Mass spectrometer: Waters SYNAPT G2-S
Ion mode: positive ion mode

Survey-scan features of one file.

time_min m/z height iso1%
2.96 174.967 4.8e2 -
2.96 194.006 4.0e2 -
2.96 278.909 3.7e2 -
2.96 296.955 3.6e2 -
2.96 336.889 2.9e2 -
2.96 212.920 2.5e2 -
2.96 361.888 2.5e2 -
2.96 198.957 2.1e2 -
2.96 414.851 2.1e2 -
2.99 244.937 4.1e2 -
2.99 352.910 3.6e2 -
2.99 270.919 3.1e2 -
2.99 372.885 2.7e2 -
2.99 205.910 2.3e2 -
2.99 454.855 2.2e2 -
2.99 399.856 2.1e2 -
2.99 223.907 1.7e2 -
3.01 181.986 7.1e2 -
3.01 122.969 3.3e2 -
3.01 366.881 3.2e2 -
3.01 439.867 2.4e2 -
3.01 423.222 2.1e2 -
3.01 215.996 2.0e2 -
3.01 467.248 1.9e2 -
3.03 237.936 2.5e2 -
3.03 394.888 2.1e2 -
3.03 190.933 1.9e2 -
3.03 305.905 1.8e2 -
3.04 318.931 5.1e2 -
3.04 312.931 4.1e2 -
3.04 358.929 2.4e2 -
3.04 195.952 2.3e2 -
3.04 117.936 2.2e2 -
3.04 414.838 2.1e2 -
3.04 280.915 1.6e2 -
3.06 256.921 3.3e2 -
3.06 234.949 2.4e2 -
3.06 292.923 2.0e2 -
3.06 377.897 2.0e2 -
3.06 300.927 1.7e2 -
3.08 294.906 4.2e2 -
3.08 306.902 2.8e2 -
3.08 111.010 1.9e2 -
3.08 269.058 1.6e2 -
3.09 366.926 4.5e2 -
3.09 167.960 3.6e2 -
3.09 336.885 2.5e2 -
3.09 401.238 2.4e2 -
3.09 215.126 1.9e2 -
3.09 229.140 1.8e2 -
3.09 445.265 1.7e2 -
3.11 267.064 4.4e2 -
3.11 348.936 3.3e2 -
3.11 230.891 2.9e2 -
3.11 282.940 2.3e2 -
3.11 163.043 1.8e2 -
3.13 396.270 2.2e2 -
3.13 138.978 1.8e2 -
3.13 251.960 1.8e2 -
3.13 363.862 1.7e2 -
3.15 131.064 2.9e2 -
3.15 286.959 2.8e2 -
3.15 169.142 2.5e2 -
3.15 308.894 2.2e2 -
3.15 187.126 1.9e2 -
3.15 280.906 1.8e2 -
3.16 185.116 5.5e2 -
3.16 280.984 4.6e2 -
3.16 497.834 3.0e2 -
3.16 360.905 2.7e2 -
3.16 251.914 2.6e2 -
3.16 394.895 2.2e2 -
3.16 575.811 1.9e2 -
3.18 444.245 9.0e2 -
3.18 268.923 4.2e2 -
3.18 270.917 3.2e2 -
3.18 248.935 2.6e2 -
3.18 236.938 2.3e2 -
3.18 360.894 1.9e2 -
3.20 180.975 3.0e2 -
3.20 413.267 2.9e2 -
3.20 198.941 2.7e2 -
3.20 322.888 2.6e2 -
3.20 268.962 2.4e2 -
3.20 356.884 2.3e2 -
3.20 212.965 2.2e2 -
3.20 241.018 2.2e2 -
3.20 311.882 2.1e2 -
3.21 272.944 2.4e2 -
3.21 366.883 2.0e2 -
3.21 111.968 1.9e2 -
3.21 425.930 1.6e2 -
3.23 280.096 3.1e2 -
3.23 296.957 2.9e2 -
3.23 248.918 2.7e2 -
3.23 273.168 2.5e2 -
3.23 244.949 2.3e2 -
3.23 238.931 2.0e2 -
3.26 220.919 5.0e2 -
3.26 159.006 4.8e2 -
3.26 140.962 3.5e2 -
3.26 137.965 3.2e2 -
3.26 246.934 2.7e2 -
3.26 126.972 2.4e2 -
3.26 318.903 1.6e2 -
3.28 120.024 9.9e2 -
3.28 144.993 4.2e2 -
3.28 348.930 3.2e2 -
3.28 130.967 2.2e2 -
3.28 304.917 1.9e2 -
3.29 284.934 4.3e2 -
3.29 364.870 2.6e2 -
3.29 205.917 2.3e2 -
3.29 145.038 2.2e2 -
3.29 300.925 2.0e2 -
3.29 286.930 1.9e2 -
3.29 112.956 1.7e2 -
3.31 346.905 3.3e2 -
3.31 241.953 3.2e2 -
3.31 328.879 2.9e2 -
3.31 210.989 2.4e2 -
3.31 272.887 2.2e2 -
3.31 194.936 2.0e2 -
3.33 400.915 3.9e2 -
3.33 248.914 3.5e2 -
3.33 240.927 2.4e2 -
3.33 438.862 2.4e2 -
3.33 422.880 2.2e2 -
3.35 299.925 6.2e2 -
3.35 257.971 2.9e2 -
3.35 230.957 1.9e2 -
3.35 115.963 1.6e2 -
3.36 257.137 5.6e2 -
3.36 354.873 3.6e2 -
3.36 528.269 2.7e2 -
3.36 240.956 2.7e2 -
3.36 367.882 2.3e2 -
3.36 247.940 1.8e2 -
3.38 437.873 3.6e2 -
3.38 310.921 2.7e2 -
3.38 210.978 2.4e2 -
3.38 247.894 2.1e2 -
3.38 223.908 1.8e2 -
3.38 293.936 1.7e2 -
3.38 218.927 1.7e2 -
3.38 398.913 1.7e2 -
3.38 277.909 1.6e2 -
3.40 159.957 3.1e2 -
3.40 286.961 2.6e2 -
3.40 401.237 2.4e2 -
3.40 168.967 2.3e2 -
3.40 290.924 2.1e2 -
3.40 400.922 2.1e2 -
3.40 210.913 1.8e2 -
3.41 354.875 3.6e2 -
3.41 102.998 2.7e2 -
3.43 286.919 2.2e2 -
3.43 221.978 2.0e2 -
3.43 100.957 1.9e2 -
3.43 165.037 1.7e2 -
3.45 236.168 3.2e2 -
3.45 208.914 3.2e2 -
3.45 296.956 2.6e2 -
3.45 352.913 2.6e2 -
3.45 272.933 2.3e2 -
3.45 360.890 2.1e2 -
3.45 215.126 2.1e2 -
3.45 399.857 1.8e2 -
3.45 250.978 1.8e2 -
3.45 492.818 1.7e2 -
3.47 302.891 2.7e2 -
3.47 198.931 1.9e2 -
3.47 305.903 1.8e2 -
3.47 508.865 1.7e2 -
3.47 219.925 1.7e2 -
3.48 214.917 4.2e2 -
3.48 139.988 3.3e2 -
3.48 126.972 2.7e2 -
3.48 252.943 2.6e2 -
3.48 426.904 2.2e2 -
3.48 228.936 2.0e2 -
3.48 205.920 1.8e2 -
3.48 330.930 1.8e2 -
3.50 206.918 6.5e2 -
3.50 150.964 5.4e2 -
3.50 190.982 3.1e2 -
3.50 279.909 2.5e2 -
3.50 346.900 1.9e2 -
3.53 363.862 3.4e2 -
3.53 267.066 2.7e2 -
3.53 360.907 2.3e2 -
3.53 396.269 1.8e2 -
3.53 256.943 1.8e2 -
3.53 414.851 1.8e2 -
3.55 328.889 2.8e2 -
3.55 332.914 2.6e2 -
3.55 310.927 2.2e2 -
3.55 284.895 1.9e2 -
3.55 283.886 1.7e2 -
3.55 223.963 1.6e2 -
